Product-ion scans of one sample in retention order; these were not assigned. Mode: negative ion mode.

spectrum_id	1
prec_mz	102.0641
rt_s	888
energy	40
MZ | RelativeIntensity
----- | -----
68.0496 | 52
74.4063 | 60
77.7455 | 59
102.0639 | 100

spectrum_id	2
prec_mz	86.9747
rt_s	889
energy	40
MZ | RelativeIntensity
----- | -----
78.9590 | 100

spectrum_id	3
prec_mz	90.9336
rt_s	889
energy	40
MZ | RelativeIntensity
----- | -----
59.9671 | 6
74.9907 | 100
90.9335 | 10

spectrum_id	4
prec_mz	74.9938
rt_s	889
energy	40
MZ | RelativeIntensity
----- | -----
59.9671 | 100
73.0294 | 7
74.9907 | 86
74.9941 | 55

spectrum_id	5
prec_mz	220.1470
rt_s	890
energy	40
MZ | RelativeIntensity
----- | -----
55.0364 | 1
55.0388 | 1
55.0443 | 1
55.0467 | 1
148.0530 | 8
205.1235 | 28
220.1468 | 100

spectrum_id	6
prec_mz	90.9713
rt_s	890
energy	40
MZ | RelativeIntensity
----- | -----
59.9671 | 6
74.9907 | 100

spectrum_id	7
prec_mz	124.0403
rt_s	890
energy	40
MZ | RelativeIntensity
----- | -----
65.3101 | 51
78.9590 | 61
95.3367 | 53
112.8993 | 56
124.0402 | 100

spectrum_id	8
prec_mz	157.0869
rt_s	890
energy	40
MZ | RelativeIntensity
----- | -----
78.9590 | 100

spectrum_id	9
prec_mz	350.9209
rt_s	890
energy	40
MZ | RelativeIntensity
----- | -----
78.9590 | 22
156.9461 | 89
174.9566 | 100

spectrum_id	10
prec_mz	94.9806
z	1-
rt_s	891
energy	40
MZ | RelativeIntensity
----- | -----
50.4699 | 3
52.9782 | 4
56.9014 | 3
77.9695 | 100
80.2820 | 4

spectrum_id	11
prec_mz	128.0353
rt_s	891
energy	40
MZ | RelativeIntensity
----- | -----
62.3753 | 56
68.2912 | 53
123.0022 | 54
128.0350 | 100

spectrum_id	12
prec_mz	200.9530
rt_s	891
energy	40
MZ | RelativeIntensity
----- | -----
62.0548 | 3
76.0444 | 3
78.9590 | 12
156.9461 | 100
187.0511 | 4
200.9533 | 82

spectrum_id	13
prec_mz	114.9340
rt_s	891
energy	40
MZ | RelativeIntensity
----- | -----
52.9862 | 7
71.0500 | 7
97.9316 | 35
114.9339 | 100

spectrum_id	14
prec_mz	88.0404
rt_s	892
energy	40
MZ | RelativeIntensity
----- | -----
78.9592 | 56
80.9633 | 62
88.0405 | 100

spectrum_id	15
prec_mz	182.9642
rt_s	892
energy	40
MZ | RelativeIntensity
----- | -----
90.9236 | 93
96.0180 | 43
123.0090 | 100
153.0075 | 72

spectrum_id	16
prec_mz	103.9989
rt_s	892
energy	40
MZ | RelativeIntensity
----- | -----
59.1606 | 100
99.9910 | 88

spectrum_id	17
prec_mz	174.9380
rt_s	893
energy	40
MZ | RelativeIntensity
----- | -----
78.9590 | 46
156.9461 | 100

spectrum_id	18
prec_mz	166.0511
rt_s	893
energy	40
MZ | RelativeIntensity
----- | -----
68.9957 | 3
79.9573 | 54
80.9651 | 3
136.0529 | 5
150.0096 | 5
166.0540 | 100

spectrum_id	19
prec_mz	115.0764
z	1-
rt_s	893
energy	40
MZ | RelativeIntensity
----- | -----
63.1419 | 9
64.0206 | 11
64.6276 | 10
68.6937 | 12
82.6060 | 13
92.5446 | 12
93.7232 | 12
98.2951 | 11
99.9259 | 100
107.6685 | 13
110.6588 | 12

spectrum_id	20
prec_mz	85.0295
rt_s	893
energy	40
MZ | RelativeIntensity
----- | -----
70.3473 | 34
80.3251 | 33
85.0296 | 100

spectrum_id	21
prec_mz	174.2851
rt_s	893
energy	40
MZ | RelativeIntensity
----- | -----
78.9590 | 41
156.9460 | 100

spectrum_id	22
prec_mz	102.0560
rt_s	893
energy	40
MZ | RelativeIntensity
----- | -----
50.1410 | 90
73.0288 | 73
102.0563 | 100

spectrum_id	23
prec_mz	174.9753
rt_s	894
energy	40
MZ | RelativeIntensity
----- | -----
78.9590 | 44
156.9461 | 100

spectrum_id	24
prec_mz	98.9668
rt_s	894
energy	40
MZ | RelativeIntensity
----- | -----
87.5778 | 93
92.7657 | 100

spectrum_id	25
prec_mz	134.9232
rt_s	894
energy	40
MZ | RelativeIntensity
----- | -----
59.0743 | 66
68.0583 | 65
90.9330 | 61
93.0346 | 100
107.0506 | 88

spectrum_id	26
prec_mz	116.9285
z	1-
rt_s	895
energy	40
MZ | RelativeIntensity
----- | -----
50.9104 | 9
59.9337 | 9
100.9259 | 100
102.0236 | 9

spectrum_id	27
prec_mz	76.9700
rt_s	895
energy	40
MZ | RelativeIntensity
----- | -----
59.9671 | 4
59.9851 | 1
61.9640 | 2
76.9700 | 100

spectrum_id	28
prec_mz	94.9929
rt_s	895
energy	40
MZ | RelativeIntensity
----- | -----
76.9700 | 100
78.9590 | 11
94.9904 | 5

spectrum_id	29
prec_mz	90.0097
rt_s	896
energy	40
MZ | RelativeIntensity
----- | -----
89.9251 | 1
90.0097 | 100

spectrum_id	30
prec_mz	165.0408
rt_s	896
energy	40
MZ | RelativeIntensity
----- | -----
74.9909 | 9
91.0219 | 4
93.0017 | 3
121.0295 | 19
149.0094 | 100
150.0323 | 3
165.0411 | 21

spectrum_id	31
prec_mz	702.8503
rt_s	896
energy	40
MZ | RelativeIntensity
----- | -----
130.8462 | 15
156.9462 | 79
174.9571 | 100
329.3745 | 18
350.9202 | 34
506.8820 | 21

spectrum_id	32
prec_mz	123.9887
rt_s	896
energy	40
MZ | RelativeIntensity
----- | -----
70.3776 | 87
78.9592 | 100
112.8722 | 87

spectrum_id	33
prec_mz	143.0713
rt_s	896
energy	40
MZ | RelativeIntensity
----- | -----
76.6753 | 100

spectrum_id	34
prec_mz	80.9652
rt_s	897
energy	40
MZ | RelativeIntensity
----- | -----
57.9126 | 4
62.9639 | 4
78.9589 | 45
80.9652 | 100

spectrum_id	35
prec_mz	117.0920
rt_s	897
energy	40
MZ | RelativeIntensity
----- | -----
60.0365 | 2
70.0099 | 2
99.9259 | 100
100.9261 | 2

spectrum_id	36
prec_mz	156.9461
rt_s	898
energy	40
MZ | RelativeIntensity
----- | -----
78.9590 | 100
156.9461 | 79

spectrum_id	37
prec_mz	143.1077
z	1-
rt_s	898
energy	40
MZ | RelativeIntensity
----- | -----
64.3379 | 100
64.7213 | 82
72.8847 | 100
95.4057 | 87
138.0042 | 88

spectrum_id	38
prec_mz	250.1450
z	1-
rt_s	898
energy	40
MZ | RelativeIntensity
----- | -----
76.9493 | 2
78.9590 | 21
178.0510 | 7
216.8506 | 9
218.1190 | 4
231.8745 | 14
232.8726 | 7
250.1452 | 100

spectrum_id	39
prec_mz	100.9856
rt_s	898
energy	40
MZ | RelativeIntensity
----- | -----
50.2453 | 86
59.2776 | 100
61.8559 | 96
66.9869 | 92
94.4858 | 97

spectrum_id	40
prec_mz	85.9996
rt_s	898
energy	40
MZ | RelativeIntensity
----- | -----
68.4417 | 13
85.9995 | 100

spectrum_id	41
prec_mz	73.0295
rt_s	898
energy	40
MZ | RelativeIntensity
----- | -----
59.1493 | 1
69.8288 | 1
71.0140 | 1
73.0295 | 100

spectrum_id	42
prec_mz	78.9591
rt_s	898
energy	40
MZ | RelativeIntensity
----- | -----
62.9641 | 1
78.9590 | 100

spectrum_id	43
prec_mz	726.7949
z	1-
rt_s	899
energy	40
MZ | RelativeIntensity
----- | -----
78.9591 | 11
156.9464 | 8
276.8893 | 9
278.8680 | 16
338.8599 | 8
356.8561 | 40
374.8678 | 100
550.8319 | 17

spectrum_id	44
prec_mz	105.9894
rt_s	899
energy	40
MZ | RelativeIntensity
----- | -----
59.9172 | 16
59.9964 | 100
78.9591 | 29

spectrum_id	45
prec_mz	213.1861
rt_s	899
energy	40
MZ | RelativeIntensity
----- | -----
78.9590 | 100
97.9174 | 7
107.0469 | 8
126.0689 | 8
165.1292 | 7
188.0201 | 7
213.1864 | 92

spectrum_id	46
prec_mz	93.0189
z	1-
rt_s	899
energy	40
MZ | RelativeIntensity
----- | -----
65.0396 | 100
73.0113 | 34
74.9908 | 98
76.9875 | 84

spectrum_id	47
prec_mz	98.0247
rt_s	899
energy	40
MZ | RelativeIntensity
----- | -----
53.0841 | 8
55.1122 | 8
66.3492 | 9
72.4336 | 9
75.9439 | 12
98.0247 | 100

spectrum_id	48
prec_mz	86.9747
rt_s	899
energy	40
MZ | RelativeIntensity
----- | -----
78.9590 | 100

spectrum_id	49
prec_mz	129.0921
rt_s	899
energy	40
MZ | RelativeIntensity
----- | -----
51.5419 | 11
54.1635 | 15
55.7984 | 15
63.5028 | 13
65.4800 | 12
72.7530 | 14
78.4406 | 15
129.0922 | 100

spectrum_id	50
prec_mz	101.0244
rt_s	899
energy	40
MZ | RelativeIntensity
----- | -----
56.9955 | 100

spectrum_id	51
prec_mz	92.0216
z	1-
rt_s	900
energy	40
MZ | RelativeIntensity
----- | -----
60.9665 | 7
74.9908 | 19
75.9902 | 100
82.9485 | 6
92.0212 | 8

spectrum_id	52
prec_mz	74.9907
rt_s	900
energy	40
MZ | RelativeIntensity
----- | -----
59.9671 | 100
73.0295 | 7
74.9907 | 79
74.9941 | 61

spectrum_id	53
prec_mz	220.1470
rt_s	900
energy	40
MZ | RelativeIntensity
----- | -----
55.0364 | 1
55.0444 | 1
55.0468 | 1
148.0530 | 7
204.1480 | 1
205.1236 | 30
205.1458 | 1
220.1476 | 100

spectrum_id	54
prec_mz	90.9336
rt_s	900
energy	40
MZ | RelativeIntensity
----- | -----
59.9672 | 6
74.9908 | 100
90.9336 | 10

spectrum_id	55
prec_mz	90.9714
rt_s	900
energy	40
MZ | RelativeIntensity
----- | -----
59.9672 | 6
74.9908 | 100

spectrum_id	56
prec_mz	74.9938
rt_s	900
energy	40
MZ | RelativeIntensity
----- | -----
59.9671 | 100
73.0294 | 6
74.9906 | 79
74.9940 | 50

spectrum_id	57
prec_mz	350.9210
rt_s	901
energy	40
MZ | RelativeIntensity
----- | -----
78.9590 | 21
156.9461 | 82
174.9567 | 100

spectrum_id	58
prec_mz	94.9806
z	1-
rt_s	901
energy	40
MZ | RelativeIntensity
----- | -----
74.7459 | 4
77.9696 | 100

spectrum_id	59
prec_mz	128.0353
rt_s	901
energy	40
MZ | RelativeIntensity
----- | -----
60.1256 | 41
66.6981 | 38
67.6211 | 43
72.6478 | 41
124.0694 | 44
128.0354 | 100

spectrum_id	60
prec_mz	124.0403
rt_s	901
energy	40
MZ | RelativeIntensity
----- | -----
52.2681 | 25
78.9584 | 28
90.6002 | 25
124.0404 | 100

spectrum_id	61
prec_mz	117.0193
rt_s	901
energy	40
MZ | RelativeIntensity
----- | -----
99.9259 | 100

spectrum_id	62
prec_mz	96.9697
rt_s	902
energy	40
MZ | RelativeIntensity
----- | -----
76.9701 | 4
78.9591 | 100
78.9669 | 53
96.9696 | 11

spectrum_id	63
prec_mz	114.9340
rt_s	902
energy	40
MZ | RelativeIntensity
----- | -----
54.5706 | 6
69.8332 | 6
72.2848 | 8
80.7478 | 8
97.9312 | 29
101.5551 | 7
114.9342 | 100

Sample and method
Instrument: Thermo Q Exactive HF-X Orbitrap
Run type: pooled QC
Method: negative ion data-dependent MS/MS
This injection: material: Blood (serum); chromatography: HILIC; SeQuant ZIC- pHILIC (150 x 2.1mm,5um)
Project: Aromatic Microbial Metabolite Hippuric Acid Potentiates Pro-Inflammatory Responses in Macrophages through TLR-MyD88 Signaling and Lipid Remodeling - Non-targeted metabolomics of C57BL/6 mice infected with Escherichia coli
